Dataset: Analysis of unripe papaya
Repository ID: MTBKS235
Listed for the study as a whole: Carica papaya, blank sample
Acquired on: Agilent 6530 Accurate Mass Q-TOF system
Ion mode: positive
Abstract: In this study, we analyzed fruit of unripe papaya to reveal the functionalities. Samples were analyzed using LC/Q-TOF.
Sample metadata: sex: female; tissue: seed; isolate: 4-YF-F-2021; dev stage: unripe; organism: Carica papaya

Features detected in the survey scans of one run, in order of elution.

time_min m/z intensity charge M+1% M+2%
19.22 252.196 2.2e3 - - -
19.26 217.107 1.4e3 - - -
19.27 238.683 1.4e3 - - -
19.30 238.180 3.5e3 - - -
19.30 475.354 2.5e3 1 45 -
19.30 143.000 2.4e3 - - -
19.30 252.193 1.6e3 - - -
19.32 223.989 1.5e3 - - -
19.40 475.348 2.4e3 1 42 -
19.41 238.680 1.6e3 - - -
19.44 238.178 2.9e3 - - -
19.47 182.968 1.2e3 - - -
19.55 108.073 1.7e3 - - -
19.56 165.136 1.4e3 - - -
19.57 511.316 1.6e3 1 28 -
19.62 384.029 1.3e3 - - -
19.62 184.023 1.9e3 - - -
19.63 143.000 2.7e3 - - -
19.63 57.070 1.2e3 - - -
19.64 185.113 3.1e3 1 14 -
19.64 368.055 2.3e3 1 19 -
19.64 128.023 1.4e3 - - -
19.66 158.967 1.9e3 - - -
19.66 182.970 1.2e3 - - -
19.69 334.713 1.5e3 - - -
19.72 182.965 1.2e3 - - -
19.72 97.968 1.4e3 - - -
19.76 182.966 1.4e3 - - -
19.76 158.001 1.3e3 - - -
19.80 198.938 1.3e3 - - -
19.81 171.100 1.6e3 - - -
19.85 158.966 1.9e3 - - -
19.86 182.965 1.5e3 - - -
19.87 152.036 1.3e3 - - -
19.91 182.969 1.4e3 - - -
19.98 128.024 1.2e3 - - -
19.99 198.938 1.4e3 - - -
20.03 112.006 2.2e3 - - -
20.03 209.081 1.2e3 - - -
20.05 158.965 1.8e3 - - -
20.05 309.224 1.7e3 - - -
20.09 158.002 1.1e3 - - -
20.10 182.969 1.3e3 - - -
20.11 128.024 1.2e3 - - -
20.15 224.183 2.5e3 - - -
20.17 182.968 1.4e3 - - -
20.19 182.965 1.4e3 - - -
20.20 128.023 1.2e3 - - -
20.22 129.052 2.4e3 - - -
20.23 152.036 1.3e3 - - -
20.25 493.359 3.3e3 1 39 -
20.25 198.938 1.3e3 - - -
20.26 184.112 1.2e3 - - -
20.29 182.966 1.2e3 - - -
20.29 182.970 1.2e3 - - -
20.34 158.964 1.9e3 - - -
20.37 207.156 1.2e3 - - -
20.38 128.023 1.2e3 - - -
20.39 198.939 1.3e3 - - -
20.40 112.007 1.5e3 - - -
20.50 182.967 1.3e3 - - -
20.52 149.949 1.4e3 - - -
20.54 475.349 1.4e3 - - -
20.55 158.964 1.8e3 - - -
20.55 182.971 1.3e3 - - -
20.58 183.077 1.3e3 - - -
20.64 223.987 2.1e3 - - -
20.65 198.939 1.4e3 - - -
20.67 183.099 2.0e3 - - -
20.67 163.074 1.1e3 - - -
20.69 200.128 1.1e3 - - -
20.70 149.951 1.7e3 - - -
20.70 182.971 1.3e3 - - -
20.74 255.938 1.2e3 - - -
20.75 211.167 1.3e3 - - -
20.75 158.967 1.7e3 - - -
20.79 158.000 1.2e3 - - -
20.81 158.964 1.7e3 - - -
20.81 184.114 1.2e3 - - -
20.82 182.968 1.3e3 - - -
20.86 152.040 1.2e3 - - -
20.90 342.260 3.0e3 1 24 -
20.91 112.006 1.9e3 - - -
20.93 223.987 2.1e3 - - -
20.94 238.177 1.9e3 - - -
20.96 475.349 1.3e3 - - -
21.01 182.971 1.6e3 - - -
21.01 198.938 1.2e3 - - -
21.04 128.023 1.3e3 - - -
21.09 140.954 1.2e3 - - -
21.12 475.347 1.2e3 - - -
21.14 238.178 1.7e3 - - -
21.16 158.966 1.6e3 - - -
21.16 182.968 1.4e3 - - -
21.16 152.036 1.3e3 - - -
21.18 128.023 1.4e3 - - -
21.24 158.963 1.5e3 - - -
21.25 182.967 1.2e3 - - -
21.28 158.967 1.6e3 - - -
21.29 182.969 1.3e3 - - -
21.32 111.009 2.2e3 - - -
21.33 463.229 2.2e3 1 37 -
21.37 182.965 1.6e3 - - -
21.41 238.178 1.3e3 - - -
21.42 103.955 1.3e3 - - -
21.45 152.035 1.2e3 - - -
21.47 198.938 1.4e3 - - -
21.48 238.176 1.3e3 - - -
21.48 182.965 1.3e3 - - -
21.57 107.070 1.5e3 - - -
21.60 308.220 1.7e3 1 32 -
21.61 163.073 1.3e3 - - -
21.61 153.033 1.1e3 - - -
21.63 143.000 2.4e3 - - -
21.66 182.971 1.3e3 - - -
21.68 238.180 1.3e3 - - -
21.68 163.074 1.2e3 - - -
21.73 200.164 1.2e3 - - -
21.73 163.075 1.2e3 - - -
21.76 152.038 1.2e3 - - -
21.79 255.936 1.3e3 - - -
21.80 182.975 1.2e3 - - -
21.82 198.938 1.6e3 - - -
21.84 143.000 2.4e3 - - -
21.84 182.967 1.3e3 - - -
21.85 223.987 2.1e3 - - -
21.86 129.022 1.3e3 - - -
21.87 158.966 1.6e3 - - -
21.91 239.128 1.2e3 - - -
21.94 128.023 1.4e3 - - -
21.96 198.936 1.2e3 - - -
21.98 152.035 1.2e3 - - -
21.98 149.950 1.5e3 - - -
22.05 171.146 1.3e3 - - -
22.05 111.043 2.5e3 - - -
22.06 122.963 1.2e3 - - -
22.07 239.127 1.3e3 - - -
22.08 238.178 1.7e3 - - -
22.08 182.971 1.2e3 - - -
22.11 238.175 1.2e3 - - -
22.13 115.075 1.7e3 - - -
22.13 198.938 1.5e3 - - -
22.14 239.130 1.2e3 - - -
22.15 255.936 1.5e3 - - -
22.15 182.966 1.5e3 - - -
22.15 158.966 1.4e3 - - -
22.18 239.129 1.2e3 - - -
22.25 158.965 1.4e3 - - -
22.25 182.967 1.4e3 - - -
22.30 255.937 1.2e3 - - -
22.31 158.968 1.4e3 - - -
22.32 198.940 1.2e3 - - -
22.33 163.074 1.6e3 - - -
22.35 128.023 1.2e3 - - -
22.36 158.964 1.7e3 - - -
22.36 239.131 1.5e3 - - -
22.36 182.967 1.4e3 - - -
22.37 111.009 1.5e3 - - -
22.37 151.106 1.2e3 - - -
22.40 198.938 1.2e3 - - -
22.43 239.126 1.4e3 - - -
22.48 163.071 1.3e3 - - -
22.51 152.035 1.1e3 - - -
22.51 182.970 1.4e3 - - -
22.56 112.006 1.9e3 - - -
22.57 158.967 1.4e3 - - -
22.57 97.968 1.6e3 - - -
22.59 239.128 1.4e3 - - -
22.60 238.177 1.1e3 - - -
22.62 182.966 1.5e3 - - -
22.62 171.144 1.2e3 - - -
22.64 158.966 1.4e3 - - -
22.65 128.024 1.4e3 - - -
22.67 182.968 1.4e3 - - -
22.70 238.175 1.1e3 - - -
22.72 239.129 1.6e3 - - -
22.76 182.967 1.3e3 - - -
22.77 111.009 2.1e3 - - -
22.79 158.968 1.3e3 - - -
22.81 255.934 1.2e3 - - -
22.83 158.964 1.6e3 - - -
22.84 153.032 1.2e3 - - -
22.87 239.127 1.9e3 - - -
22.88 223.987 2.0e3 - - -
22.89 493.330 1.7e3 - - -
22.89 227.179 1.3e3 - - -
22.90 182.966 1.6e3 - - -
22.91 152.035 1.4e3 - - -
22.95 112.006 2.0e3 - - -
22.95 185.064 1.4e3 - - -
22.98 171.147 1.5e3 - - -
23.00 348.271 1.5e3 - - -
23.02 149.951 1.3e3 - - -
23.03 182.967 1.2e3 - - -
23.06 142.998 1.6e3 - - -
23.08 158.967 1.6e3 - - -
23.09 182.964 1.5e3 - - -
23.10 158.968 1.3e3 - - -
23.12 255.934 1.1e3 - - -
23.13 182.966 1.5e3 - - -
